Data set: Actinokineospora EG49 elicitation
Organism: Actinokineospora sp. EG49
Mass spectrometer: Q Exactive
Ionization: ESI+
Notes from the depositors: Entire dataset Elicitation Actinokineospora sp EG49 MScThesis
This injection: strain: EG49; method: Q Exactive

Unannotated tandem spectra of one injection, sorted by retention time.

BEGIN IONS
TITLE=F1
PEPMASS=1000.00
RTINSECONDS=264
121.065 100
84.081 90
70.066 78
98.985 61
113.964 58
130.066 46
53.003 45
181.098 33
72.081 30
90.948 30
86.097 29
72.938 29
91.055 27
195.093 27
87.004 24
93.070 21
98.061 19
53.039 19
79.055 17
103.055 16
77.999 16
55.055 15
END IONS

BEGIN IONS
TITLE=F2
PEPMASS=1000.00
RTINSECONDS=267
84.081 100
70.066 83
98.985 70
113.964 67
121.065 60
53.003 50
181.098 43
130.066 40
72.938 39
195.093 35
72.081 33
90.948 32
87.005 31
91.055 26
86.097 26
98.061 24
53.039 21
79.055 19
55.055 18
285.125 16
125.072 16
67.055 16
END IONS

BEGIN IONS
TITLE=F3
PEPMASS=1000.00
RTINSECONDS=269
84.081 100
70.066 75
98.985 63
113.964 62
53.003 48
121.065 38
72.938 35
181.098 30
90.948 30
87.005 28
72.081 23
86.097 23
130.066 22
91.055 21
79.055 21
195.093 19
98.061 18
53.039 18
77.999 17
55.055 16
67.055 15
72.045 13
END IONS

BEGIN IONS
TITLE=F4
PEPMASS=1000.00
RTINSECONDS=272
84.081 100
70.066 71
98.985 55
113.964 55
53.003 42
86.097 37
121.065 36
72.938 33
91.055 27
79.055 26
87.005 24
72.081 24
98.061 21
90.948 21
53.039 21
112.076 20
55.055 17
197.166 17
67.055 15
181.098 14
72.045 14
85.065 13
END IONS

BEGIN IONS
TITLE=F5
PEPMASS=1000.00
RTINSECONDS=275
84.081 100
86.097 69
112.076 66
70.066 64
197.166 53
98.985 52
53.003 44
85.065 40
113.964 39
121.066 33
79.055 32
91.055 31
72.938 25
53.039 24
72.081 20
90.948 19
98.061 19
87.005 18
124.076 17
72.045 16
55.055 15
151.076 15
END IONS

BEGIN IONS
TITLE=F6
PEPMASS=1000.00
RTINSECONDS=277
112.076 100
84.081 91
197.166 88
86.097 79
85.065 60
70.066 45
98.985 36
79.055 29
53.003 29
91.055 27
124.076 26
225.161 21
113.964 21
113.108 20
53.039 19
141.103 19
180.139 19
72.081 18
121.066 18
72.938 16
98.061 16
151.076 15
END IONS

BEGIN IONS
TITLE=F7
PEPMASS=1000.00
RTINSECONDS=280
112.076 100
197.166 99
84.081 83
86.097 72
85.065 61
98.985 31
70.066 30
225.161 30
124.077 28
180.139 24
141.103 24
53.003 22
113.108 21
113.964 18
91.055 18
151.076 17
79.055 16
121.066 14
98.061 13
53.039 13
72.938 12
152.144 12
END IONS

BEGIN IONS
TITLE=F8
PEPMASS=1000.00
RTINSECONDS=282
112.077 100
197.166 98
84.081 92
86.097 73
85.065 65
70.066 42
98.985 31
225.161 27
124.077 25
180.139 23
53.003 23
141.103 21
113.964 21
91.055 21
113.108 21
98.061 19
151.076 17
121.066 16
72.938 15
152.144 13
79.055 13
72.081 11
END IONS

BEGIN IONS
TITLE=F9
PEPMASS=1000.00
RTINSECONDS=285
84.081 100
197.166 81
112.076 80
86.097 59
70.066 54
85.065 52
98.985 43
113.964 37
98.061 34
53.003 33
124.076 24
121.066 23
225.161 22
72.938 20
180.139 20
91.055 19
141.103 17
113.108 15
87.005 15
72.081 15
79.055 14
90.948 13
END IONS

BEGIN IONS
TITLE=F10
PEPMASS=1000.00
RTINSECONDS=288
84.081 100
70.066 61
113.965 45
98.985 41
98.061 38
112.076 35
53.003 34
86.097 33
197.166 29
85.065 24
72.938 23
121.066 19
87.005 18
90.948 16
91.055 16
77.999 13
124.076 11
181.077 11
53.039 11
149.024 11
72.081 10
79.055 9
END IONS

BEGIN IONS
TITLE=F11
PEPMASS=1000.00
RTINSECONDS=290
84.081 100
70.066 69
113.965 57
98.985 52
98.061 39
53.003 38
181.077 38
72.938 31
87.005 24
86.097 23
90.948 22
121.066 22
91.055 20
77.999 15
137.061 15
149.024 11
88.076 11
112.076 11
72.081 11
206.119 11
53.039 11
137.108 10
END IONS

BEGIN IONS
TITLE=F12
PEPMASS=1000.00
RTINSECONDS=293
84.081 100
70.066 74
113.964 55
98.985 51
181.077 48
53.003 46
137.061 38
72.938 30
98.061 26
87.005 25
206.119 24
91.055 23
90.948 22
121.065 19
86.097 17
72.081 15
77.999 15
137.108 13
150.092 13
53.039 11
67.055 11
55.055 11
END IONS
